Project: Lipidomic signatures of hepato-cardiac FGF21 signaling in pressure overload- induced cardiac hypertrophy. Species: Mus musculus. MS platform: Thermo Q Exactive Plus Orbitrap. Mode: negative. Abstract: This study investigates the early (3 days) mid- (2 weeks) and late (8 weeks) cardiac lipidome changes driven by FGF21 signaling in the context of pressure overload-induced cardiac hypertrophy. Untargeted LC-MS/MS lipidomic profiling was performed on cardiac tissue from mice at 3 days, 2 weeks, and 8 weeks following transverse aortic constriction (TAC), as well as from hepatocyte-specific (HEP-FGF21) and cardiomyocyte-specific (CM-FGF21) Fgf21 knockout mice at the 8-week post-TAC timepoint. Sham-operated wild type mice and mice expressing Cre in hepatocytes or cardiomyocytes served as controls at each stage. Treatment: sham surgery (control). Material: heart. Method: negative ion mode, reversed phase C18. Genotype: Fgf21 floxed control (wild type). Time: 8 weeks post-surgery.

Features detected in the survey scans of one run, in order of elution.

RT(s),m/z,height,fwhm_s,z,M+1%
410,517.0311,6.3e4,13,-,-
410,627.0290,6.1e4,31,-,-
411,206.9417,2.3e5,30,-,-
411,874.5613,8.9e4,23,-,-
411,368.9999,7.8e4,11,-,-
411,423.0080,7.2e4,16,-,-
411,904.6081,6.9e4,9,-,-
411,734.5142,6.2e4,13,-,-
411,305.0231,8.3e4,29,-,-
411,758.5142,6.9e4,14,-,-
411,301.0117,6.1e4,33,-,-
412,161.8844,4.0e5,23,-,-
412,212.9972,8.0e4,15,-,-
412,611.0343,7.0e4,30,-,-
412,180.9724,6.9e4,17,-,-
413,890.5928,3.2e5,9,1,63
413,766.5522,8.1e4,7,-,-
414,481.4266,1.1e5,7,-,-
414,180.9885,8.2e4,40,-,-
414,483.0457,6.8e4,20,-,-
414,222.9994,6.4e4,34,-,-
414,904.5698,6.3e4,9,1,66
415,158.8919,3.7e5,32,-,-
415,198.9409,3.4e5,31,-,-
415,950.5598,1.2e5,9,1,72
415,986.5136,1.1e5,9,-,-
415,241.0101,9.7e4,31,-,-
415,262.9950,9.7e4,45,-,-
415,161.8883,9.6e4,8,-,-
415,342.8556,9.1e4,15,-,-
415,205.0086,8.5e4,8,-,-
415,234.9996,7.2e4,32,-,-
416,792.5570,1.3e5,7,1,61
416,219.1133,1.1e5,29,-,-
416,273.0169,8.8e4,30,-,-
416,519.0267,8.1e4,9,-,-
416,226.9942,8.1e4,27,-,-
416,230.9312,7.5e4,30,-,-
416,337.0298,7.4e4,31,-,-
417,204.9396,4.8e5,13,-,-
417,158.0810,4.7e5,38,-,-
417,786.5301,4.6e5,12,1,45
417,387.0273,1.0e5,12,-,-
417,984.5133,8.2e4,8,-,-
417,339.0084,8.0e4,28,-,-
417,395.0159,7.4e4,5,-,-
417,365.0247,6.5e4,39,-,-
417,511.0401,6.1e4,31,-,-
417,776.5614,1.7e5,8,1,41
417,985.5124,1.4e5,9,-,-
417,236.9299,1.3e5,30,-,-
417,230.9880,7.0e4,11,-,-
417,245.0040,6.8e4,9,-,-
418,742.5404,8.9e4,9,-,-
418,204.9885,7.6e4,37,-,-
419,174.9977,6.3e4,9,-,-
420,864.4500,2.0e5,11,1,69
420,912.4561,7.5e4,9,-,-
420,942.4049,6.3e4,7,-,-
420,156.8936,4.6e5,24,-,-
420,913.4542,2.5e5,7,1,60
420,212.9973,8.0e4,9,-,-
420,397.3693,6.4e4,11,-,-
421,840.5769,1.3e5,10,1,57
421,178.8574,1.2e5,4,-,-
421,199.8502,9.8e4,13,-,-
421,607.0230,6.2e4,12,-,-
422,158.0810,4.4e5,23,-,-
422,172.0968,4.0e5,36,-,-
422,212.9102,7.1e4,18,-,-
422,341.8578,6.5e4,15,-,-
424,787.5983,1.9e5,9,1,41
424,763.6045,1.4e5,37,-,-
424,839.6190,1.1e5,46,-,-
424,212.9973,8.9e4,5,-,-
424,782.5348,7.7e4,6,-,-
424,245.0039,6.2e4,22,-,-
424,307.0023,6.1e4,8,-,-
424,289.0117,6.1e4,9,-,-
425,736.5515,1.2e5,14,1,54
425,591.0475,7.4e4,19,-,-
427,210.8478,1.9e5,10,-,-
427,731.4886,1.8e5,8,-,-
427,911.5669,1.0e5,7,-,-
427,204.8781,8.8e4,7,-,-
427,201.8791,6.4e4,9,-,-
428,814.4336,3.1e5,7,1,55
428,844.5354,9.0e4,6,-,-
428,760.5292,8.9e4,9,-,-
428,889.4540,8.8e4,5,-,-
428,481.3328,8.0e4,9,-,-
428,565.0490,7.4e4,33,-,-
428,549.0375,7.1e4,7,-,-
428,331.0225,7.1e4,12,-,-
428,182.9864,6.8e4,44,-,-
428,269.2124,6.4e4,19,-,-
428,731.6225,6.1e4,9,-,-
428,621.0384,6.1e4,9,-,-
429,790.5610,3.8e5,15,-,-
429,894.4447,3.0e5,12,-,-
429,1462.0279,2.5e5,6,1,93
430,327.2334,9.9e4,14,-,-
430,495.0289,7.9e4,17,-,-
430,231.9312,7.8e4,7,-,-
430,443.0158,6.2e4,22,-,-
430,878.4281,1.2e5,4,-,-
430,776.5432,1.2e5,8,-,-
430,745.8436,1.1e5,6,-,-
430,313.1649,8.7e4,16,-,-
430,160.9726,8.3e4,44,-,-
430,717.5178,8.1e4,9,-,-
430,489.3952,6.2e4,4,-,-
431,814.5010,2.3e5,11,1,60
431,568.4950,1.3e5,5,-,-
431,293.1794,8.7e4,13,-,-
431,171.0188,8.7e4,54,-,-
431,747.1813,8.5e4,8,-,-
432,381.0200,6.4e4,23,-,-
433,791.5644,1.8e5,16,-,-
433,264.9907,6.5e4,27,-,-
433,267.0098,6.2e4,5,-,-
433,265.1481,2.2e5,45,-,-
433,179.8559,1.8e5,22,-,-
433,214.8507,1.6e5,18,-,-
433,897.4464,1.5e5,12,-,-
433,211.8462,1.1e5,12,-,-
433,413.0258,1.1e5,8,-,-
433,214.8457,1.1e5,15,-,-
433,279.1637,8.8e4,38,-,-
433,176.8572,6.4e4,26,-,-
435,894.5665,2.7e5,8,1,64
435,158.8918,2.3e5,5,-,-
435,762.6012,2.2e5,53,-,-
435,312.1724,1.9e5,44,-,-
435,208.8484,1.4e5,17,-,-
435,150.8883,9.0e4,30,-,-
435,327.1806,8.4e4,45,-,-
435,433.0120,7.2e4,10,-,-
436,159.8926,4.3e5,14,-,-
436,746.6149,3.6e5,14,-,-
436,725.6424,2.5e5,28,1,71
436,179.8590,2.5e5,17,-,-
436,184.8576,8.5e4,23,-,-
436,214.9931,7.4e4,29,-,-
436,499.4307,7.1e4,12,-,-
436,393.0198,6.7e4,14,-,-
436,559.0411,6.7e4,31,-,-
437,182.8555,1.9e5,25,-,-
437,849.5851,1.7e5,10,1,33
437,954.4041,1.5e5,6,1,68
437,925.4532,1.2e5,7,1,66
437,483.4358,7.5e4,15,-,-
437,399.0105,7.0e4,7,-,-
437,447.0277,6.4e4,32,-,-
437,403.0216,6.2e4,8,-,-
437,246.8236,4.0e5,10,-,-
437,899.5666,2.3e5,8,1,65
437,839.5908,9.5e4,8,-,-
437,349.0134,7.0e4,12,-,-
438,212.8486,3.7e5,18,-,-
438,210.8479,2.2e5,15,-,-
438,742.6329,7.0e4,27,-,-
438,529.0306,6.2e4,7,-,-
439,176.8582,1.9e5,12,-,-
439,781.5029,1.6e5,10,1,48
439,924.4727,1.2e5,11,1,63
439,201.8791,9.8e4,24,-,-
439,701.5845,8.8e4,14,-,-
439,315.0077,7.4e4,16,-,-
439,565.0489,6.1e4,26,-,-
440,625.0500,7.3e4,10,-,-
440,212.9974,7.3e4,28,-,-
440,747.6172,9.0e4,14,-,-
440,152.9956,8.0e4,4,-,-
440,808.5505,7.9e4,7,-,-
442,209.8490,2.3e5,23,-,-
442,870.4603,2.2e5,8,1,46
442,176.8583,2.0e5,4,-,-
442,598.5057,9.6e4,8,-,-
442,709.6471,7.3e4,21,-,-
442,173.0808,6.2e4,64,-,-
442,178.8577,3.9e5,20,-,-
442,177.8588,3.8e5,24,-,-
442,174.8598,3.7e5,24,-,-
442,888.4499,2.8e5,10,1,75
442,920.4606,2.5e5,11,-,-
442,211.8492,1.3e5,20,-,-
442,161.9124,1.2e5,28,-,-
442,181.8561,1.1e5,14,-,-
442,206.8784,7.0e4,16,-,-
442,242.1760,6.9e4,31,-,-
442,367.0041,6.7e4,12,-,-
443,182.8605,2.3e5,24,-,-
443,840.5170,2.1e5,9,1,68
443,577.0319,8.1e4,22,-,-
443,166.0862,7.7e4,32,-,-
443,465.0180,7.7e4,26,-,-
443,734.5145,7.6e4,7,-,-
443,401.0060,6.9e4,64,-,-
443,431.0163,6.8e4,24,-,-
